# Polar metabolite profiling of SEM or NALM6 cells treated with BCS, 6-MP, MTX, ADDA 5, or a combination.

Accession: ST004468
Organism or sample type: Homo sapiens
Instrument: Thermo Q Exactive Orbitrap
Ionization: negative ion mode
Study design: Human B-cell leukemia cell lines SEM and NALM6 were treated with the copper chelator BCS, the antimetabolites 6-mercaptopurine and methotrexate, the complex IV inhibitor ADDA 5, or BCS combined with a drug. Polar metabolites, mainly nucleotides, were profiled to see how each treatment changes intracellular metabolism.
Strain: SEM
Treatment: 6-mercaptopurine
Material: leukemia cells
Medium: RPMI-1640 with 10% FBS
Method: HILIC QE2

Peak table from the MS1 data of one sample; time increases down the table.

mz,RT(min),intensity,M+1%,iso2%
323.043,8.45,8.7e5,19,-
381.049,8.45,8.7e5,12,-
286.057,8.45,8.2e5,14,-
334.059,8.45,7.7e5,-,-
288.041,8.45,7.0e5,-,-
302.052,8.45,6.5e5,-,-
362.054,8.45,5.9e5,-,-
200.021,8.45,4.6e5,-,-
163.052,8.45,4.3e5,-,-
213.982,8.45,4.1e5,-,-
350.054,8.45,3.7e5,-,-
241.047,8.45,3.7e5,-,-
201.041,8.45,3.6e5,-,-
156.031,8.45,3.5e5,-,-
361.058,8.45,3.2e5,-,-
86.025,8.45,3.1e5,-,-
157.124,8.45,3.1e5,-,-
352.057,8.45,3.0e5,-,-
305.033,8.45,2.7e5,-,-
403.061,8.45,2.6e5,-,-
358.062,8.45,2.5e5,-,-
317.071,8.45,2.5e5,28,29
290.069,8.45,2.3e5,-,-
261.073,8.45,2.3e5,-,-
380.053,8.45,2.2e5,-,-
331.029,8.45,2.2e5,-,-
378.049,8.45,2.1e5,-,-
110.993,8.45,2.1e5,-,-
255.063,8.45,2.1e5,-,-
126.021,8.45,2.0e5,-,-
322.047,8.45,2.0e5,-,-
450.090,8.45,2.0e5,-,-
200.998,8.45,2.0e5,-,-
245.078,8.45,2.0e5,-,-
377.073,8.45,1.8e5,-,-
337.089,8.45,1.8e5,-,-
216.052,8.45,1.7e5,-,-
383.064,8.45,1.7e5,-,-
182.010,8.47,2.3e6,-,-
154.016,8.47,7.9e5,-,-
100.040,8.47,7.9e5,-,-
217.036,8.47,4.6e5,-,-
171.031,8.47,4.4e5,-,-
152.037,8.47,3.7e5,-,-
185.988,8.47,2.7e5,-,-
350.042,8.49,2.1e5,-,-
309.046,8.50,2.2e6,-,-
320.063,8.50,2.2e6,-,-
292.039,8.50,1.7e6,-,-
316.068,8.50,1.7e6,-,-
362.042,8.50,1.4e6,-,-
390.049,8.50,1.2e6,13,-
235.046,8.50,1.1e6,-,-
277.057,8.50,1.1e6,-,-
249.025,8.50,9.9e5,4,-
229.977,8.50,9.9e5,-,-
336.058,8.50,9.4e5,-,-
351.038,8.50,9.4e5,11,-
316.036,8.50,9.3e5,-,-
298.025,8.50,8.6e5,-,-
145.027,8.50,8.1e5,-,-
319.048,8.50,7.4e5,-,-
364.041,8.50,6.4e5,34,-
293.051,8.50,5.6e5,-,-
313.018,8.50,5.4e5,-,-
281.051,8.50,5.4e5,-,-
344.043,8.50,4.6e5,-,-
283.987,8.50,4.0e5,-,-
375.998,8.50,3.7e5,30,-
222.992,8.50,3.1e5,-,-
331.067,8.50,3.0e5,-,-
275.041,8.50,3.0e5,-,-
335.062,8.50,2.9e5,-,-
291.008,8.50,2.7e5,-,-
258.062,8.50,2.7e5,-,-
198.042,8.50,2.7e5,-,-
229.036,8.50,2.6e5,-,-
347.043,8.50,2.6e5,-,-
360.038,8.50,2.4e5,-,-
405.069,8.50,2.4e5,20,-
301.068,8.50,2.2e5,-,-
333.028,8.50,2.2e5,-,-
423.005,8.50,2.2e5,-,-
318.064,8.50,2.1e5,-,-
375.057,8.50,2.0e5,-,-
463.055,8.50,2.0e5,-,-
511.107,8.50,1.9e5,-,-
373.078,8.50,1.9e5,-,-
244.047,8.50,1.9e5,-,-
257.030,8.50,1.9e5,-,-
375.038,8.50,1.8e5,-,-
273.042,8.50,1.8e5,-,-
336.020,8.50,1.7e5,-,-
307.031,8.50,1.7e5,-,-
83.014,8.52,2.4e6,-,-
72.017,8.52,1.7e6,-,-
72.993,8.52,1.7e6,-,-
260.992,8.52,1.2e6,-,-
127.005,8.52,9.5e5,-,-
88.012,8.52,7.9e5,-,-
125.026,8.52,4.4e5,-,-
141.021,8.52,3.9e5,-,-
283.027,8.52,2.1e5,-,-
301.037,8.54,3.5e5,-,-
380.037,8.54,2.4e5,-,-
344.031,8.55,1.1e6,-,-
358.040,8.55,5.4e5,-,-
389.053,8.55,3.7e5,-,-
315.017,8.55,3.6e5,-,-
361.022,8.55,3.1e5,-,-
435.059,8.55,2.7e5,-,-
477.070,8.55,2.4e5,-,-
232.047,8.55,2.3e5,-,-
347.032,8.55,2.2e5,-,-
140.037,8.55,2.1e5,-,-
350.073,8.55,2.1e5,-,-
379.069,8.55,2.0e5,-,-
314.020,8.55,1.7e5,-,-
237.062,8.55,1.7e5,-,-
449.105,8.55,1.7e5,-,-
160.026,8.57,1.1e6,-,-
148.023,8.57,8.2e5,-,-
206.031,8.57,6.9e5,-,-
226.013,8.57,5.1e5,-,-
321.066,8.57,4.8e5,-,-
200.021,8.57,4.5e5,-,-
86.001,8.57,4.3e5,-,-
303.055,8.57,2.0e5,-,-
393.049,8.57,1.7e5,-,-
379.033,8.59,1.5e6,-,-
247.046,8.59,1.3e6,-,-
409.044,8.59,1.0e6,16,-
378.037,8.59,4.5e5,-,-
406.044,8.59,3.8e5,-,-
281.028,8.59,3.2e5,-,-
408.059,8.59,3.0e5,-,-
408.047,8.59,2.6e5,-,-
512.089,8.59,2.5e5,-,-
466.085,8.59,2.4e5,-,-
439.074,8.59,2.0e5,-,-
507.984,8.59,1.8e5,-,-
384.050,8.60,6.5e5,34,-
134.047,8.60,5.9e5,-,-
197.809,8.60,4.7e5,-,-
216.994,8.60,4.5e5,-,-
586.993,8.60,3.8e5,-,-
366.970,8.60,3.1e5,-,-
407.064,8.60,3.0e5,-,-
297.023,8.60,2.8e5,-,-
289.030,8.60,2.2e5,-,-
347.063,8.60,2.0e5,-,-
405.029,8.60,1.9e5,-,-
422.004,8.60,1.9e5,-,-
394.985,8.60,1.9e5,-,-
305.016,8.60,1.8e5,-,-
347.043,8.60,1.7e5,-,-
214.997,8.62,9.1e5,-,-
96.970,8.62,8.6e5,-,-
112.990,8.62,4.7e5,-,-
213.982,8.62,4.6e5,-,-
371.047,8.62,4.1e5,-,-
196.987,8.62,2.7e5,-,-
423.059,8.62,2.6e5,-,-
210.984,8.62,2.5e5,-,-
246.026,8.62,2.1e5,-,-
229.036,8.62,1.8e5,-,-
145.027,8.65,1.1e6,-,-
208.986,8.65,7.9e5,-,-
215.033,8.65,6.0e5,-,-
275.013,8.65,3.8e5,-,-
145.036,8.65,3.5e5,-,-
324.066,8.65,2.3e5,-,-
506.981,8.67,4.7e5,-,-
237.062,8.67,2.1e5,-,-
244.047,8.67,1.8e5,-,-
226.997,8.67,2.4e6,6,28
144.970,8.67,1.9e6,-,-
118.052,8.67,7.4e5,-,-
401.066,8.67,5.4e5,21,-
395.083,8.67,4.4e5,-,-
98.967,8.67,4.2e5,-,-
393.079,8.67,3.6e5,31,-
155.001,8.67,3.1e5,-,-
153.020,8.67,2.9e5,-,-
304.068,8.67,2.5e5,-,-
325.041,8.67,2.1e5,-,-
487.094,8.67,2.1e5,-,-
305.052,8.69,1.4e6,-,-
423.090,8.69,7.1e5,22,15
141.032,8.70,2.2e6,5,-
364.058,8.70,1.9e6,-,-
323.062,8.70,1.6e6,-,-
231.052,8.70,1.1e6,10,-
311.062,8.70,5.7e5,-,-
179.021,8.70,5.5e5,-,-
139.053,8.70,4.7e5,-,-
234.062,8.70,4.6e5,-,-
308.099,8.70,4.4e5,19,-
515.089,8.70,4.1e5,-,-
123.021,8.70,4.1e5,-,-
307.031,8.70,3.2e5,-,-
88.988,8.70,2.6e5,-,-
264.073,8.70,2.4e5,-,-
395.064,8.70,2.2e5,-,-
437.074,8.70,2.2e5,-,-
147.020,8.72,1.6e6,-,-
232.066,8.74,2.4e5,-,-
242.080,8.75,6.3e5,6,-
439.149,8.75,6.1e5,-,-
375.086,8.75,4.5e5,32,-
391.089,8.75,3.3e5,22,-
484.020,8.75,3.0e5,16,-
256.096,8.75,2.9e5,-,-
562.954,8.75,2.5e5,-,-
432.061,8.75,1.9e5,27,-
130.052,8.77,1.9e6,-,-
125.026,8.77,1.6e6,-,-
155.036,8.77,8.0e5,-,-
272.089,8.77,3.8e5,13,-
260.993,8.77,2.5e5,-,-
127.042,8.77,1.9e5,-,-
311.062,8.80,1.7e6,-,-
295.067,8.80,2.0e5,-,-
195.052,8.82,2.4e6,7,-
215.057,8.82,6.7e5,-,-
233.067,8.82,6.1e5,-,-
143.036,8.82,5.9e5,-,-
145.010,8.82,4.9e5,-,-
357.068,8.82,4.0e5,-,-
191.037,8.82,3.5e5,-,-
139.986,8.82,3.0e5,-,-
152.037,8.82,3.0e5,-,-
396.971,8.82,2.7e5,-,-
173.046,8.82,2.4e5,-,-
229.987,8.82,2.3e5,-,-
259.977,8.82,2.2e5,-,-
162.014,8.82,2.1e5,-,-
362.994,8.82,2.1e5,-,-
226.013,8.82,2.0e5,-,-
280.068,8.82,2.0e5,-,-
199.171,8.82,1.8e5,-,-
309.064,8.84,2.2e6,-,-
353.054,8.84,1.3e6,-,-
308.068,8.84,6.5e5,-,-
262.057,8.84,6.1e5,-,-
280.029,8.84,5.7e5,-,-
353.071,8.84,5.4e5,13,-
369.085,8.84,4.7e5,-,-
284.041,8.84,4.6e5,-,-
469.101,8.84,3.9e5,-,-
256.096,8.84,3.9e5,-,-
245.039,8.84,3.7e5,-,-
318.096,8.84,3.2e5,-,-
352.058,8.84,3.1e5,-,-
355.034,8.84,2.8e5,-,-
335.017,8.84,2.6e5,-,-
373.045,8.84,2.5e5,-,-
407.084,8.84,2.5e5,-,-
422.144,8.84,2.4e5,-,-
578.949,8.84,1.7e5,42,-
171.007,8.84,9.7e5,-,-
165.051,8.84,3.7e5,-,-
187.023,8.84,3.5e5,-,-
294.083,8.84,3.1e5,-,-
122.026,8.84,2.2e5,-,-
165.067,8.84,1.8e5,-,-
226.997,8.87,2.1e6,9,29
337.042,8.87,1.5e6,-,-
80.965,8.87,1.1e6,-,-
133.016,8.87,9.6e5,-,-
136.042,8.87,8.6e5,-,-
179.021,8.87,8.1e5,-,-
88.988,8.87,5.9e5,-,-
291.036,8.87,5.8e5,-,-
218.031,8.87,4.9e5,-,-
116.984,8.87,4.8e5,-,-
106.997,8.87,4.8e5,-,-
96.970,8.87,4.7e5,-,-
100.040,8.87,4.5e5,-,-
206.031,8.87,4.2e5,-,-
180.992,8.87,4.1e5,-,-
309.047,8.87,4.1e5,-,-
128.000,8.87,3.7e5,-,-
145.063,8.87,3.3e5,-,-
355.052,8.87,3.3e5,-,-
162.042,8.87,3.3e5,-,-
164.030,8.87,3.1e5,-,-
255.992,8.87,3.0e5,-,-
159.031,8.87,2.7e5,-,-
401.057,8.87,2.5e5,-,-
91.022,8.87,2.5e5,-,-
307.031,8.87,2.4e5,-,-
371.046,8.87,2.3e5,-,-
312.065,8.87,2.3e5,35,-
214.997,8.87,1.9e5,-,-
98.967,8.87,1.9e5,-,-
337.059,8.89,2.1e6,11,-
291.072,8.89,1.7e6,-,-
372.023,8.89,5.8e5,19,-
287.041,8.89,4.7e5,-,-
336.063,8.89,4.6e5,-,-
252.034,8.89,3.6e5,-,-
92.048,8.89,3.4e5,-,-
193.036,8.89,3.3e5,-,-
88.040,8.89,3.3e5,-,-
251.078,8.89,3.1e5,-,-
155.001,8.89,3.1e5,-,-
137.026,8.89,2.6e5,-,-
310.067,8.89,2.3e5,-,-
118.016,8.89,2.0e5,-,-
381.085,8.89,2.0e5,-,-
439.091,8.91,1.6e6,16,4
247.046,8.91,1.2e6,12,-
291.084,8.91,6.3e5,-,-
320.965,8.91,3.6e5,-,-
382.080,8.91,3.0e5,-,-
334.078,8.92,2.5e6,12,3
151.005,8.92,2.2e6,8,-
383.064,8.92,1.4e6,12,-
163.075,8.92,6.4e5,-,-
438.094,8.92,4.2e5,-,-
377.054,8.92,4.1e5,-,-
123.010,8.92,3.9e5,-,-
154.064,8.92,3.4e5,-,-
229.036,8.92,2.7e5,-,-
74.025,8.92,2.4e5,-,-
200.998,8.92,2.3e5,-,-
378.067,8.92,2.2e5,-,-
166.055,8.92,2.2e5,-,-
367.069,8.92,2.1e5,-,-
114.021,8.92,2.0e5,-,-
156.014,8.92,1.9e5,-,-
364.070,8.92,1.8e5,-,-
115.078,8.92,1.8e5,-,-
307.048,8.94,6.0e5,6,-
419.065,8.94,4.0e5,-,-
366.971,8.94,2.1e5,-,-
246.062,8.94,1.8e5,-,-
168.014,8.94,2.2e6,-,-
133.042,8.94,8.1e5,-,-
271.057,8.94,5.3e5,12,-
276.073,8.94,4.4e5,-,-
168.055,8.94,3.7e5,-,-
428.095,8.94,3.4e5,-,-
382.068,8.94,3.3e5,-,-
380.064,8.94,2.6e5,-,-
377.084,8.94,2.3e5,-,-
167.000,8.94,2.2e5,-,-
86.025,8.94,2.0e5,-,-
185.113,8.94,1.7e5,-,-
435.079,8.97,2.2e6,21,5
335.063,8.97,1.5e6,-,-
169.063,8.97,1.0e6,-,-
563.950,8.97,9.7e5,31,-
102.020,8.97,4.7e5,-,-
157.125,8.97,3.8e5,-,-
172.026,8.97,2.9e5,-,-
186.042,8.97,2.2e5,-,-
212.003,8.97,2.1e5,-,-
142.016,8.97,2.0e5,-,-
292.075,8.97,1.9e5,-,-
465.070,8.99,3.0e5,11,-
377.073,8.99,2.6e5,-,-
431.095,8.99,1.9e5,12,-
152.990,8.99,1.5e6,-,-
320.063,8.99,1.4e6,-,-
138.987,8.99,1.3e6,-,-
229.987,8.99,7.4e5,-,-
321.081,8.99,5.0e5,-,-
260.993,8.99,3.4e5,-,-
122.993,8.99,3.4e5,-,-
155.001,8.99,2.9e5,-,-
381.049,8.99,2.8e5,-,-
325.998,8.99,2.6e5,-,-
110.992,8.99,2.6e5,-,-
274.972,8.99,2.4e5,-,-
379.033,8.99,2.2e5,-,-
181.993,8.99,2.1e5,-,-
333.028,8.99,1.9e5,-,-
586.993,8.99,1.8e5,-,-
409.044,9.01,4.2e5,-,-
276.987,9.01,2.3e5,-,-
346.056,9.02,6.9e5,-,-
137.037,9.02,5.7e5,-,-
363.038,9.02,5.3e5,-,-
383.986,9.02,5.0e5,16,-
168.044,9.02,3.8e5,-,-
155.994,9.02,2.8e5,-,-
454.057,9.02,2.5e5,-,-
345.028,9.02,2.2e5,-,-
445.043,9.02,1.9e5,-,-
212.076,9.04,1.3e6,-,-
130.016,9.04,9.8e5,-,-
391.033,9.04,9.4e5,-,-
149.037,9.04,7.7e5,-,-
408.060,9.04,3.0e5,-,-
109.042,9.04,2.9e5,-,-
144.032,9.04,2.6e5,-,-
164.058,9.04,2.0e5,-,-
662.104,9.06,2.0e6,26,6
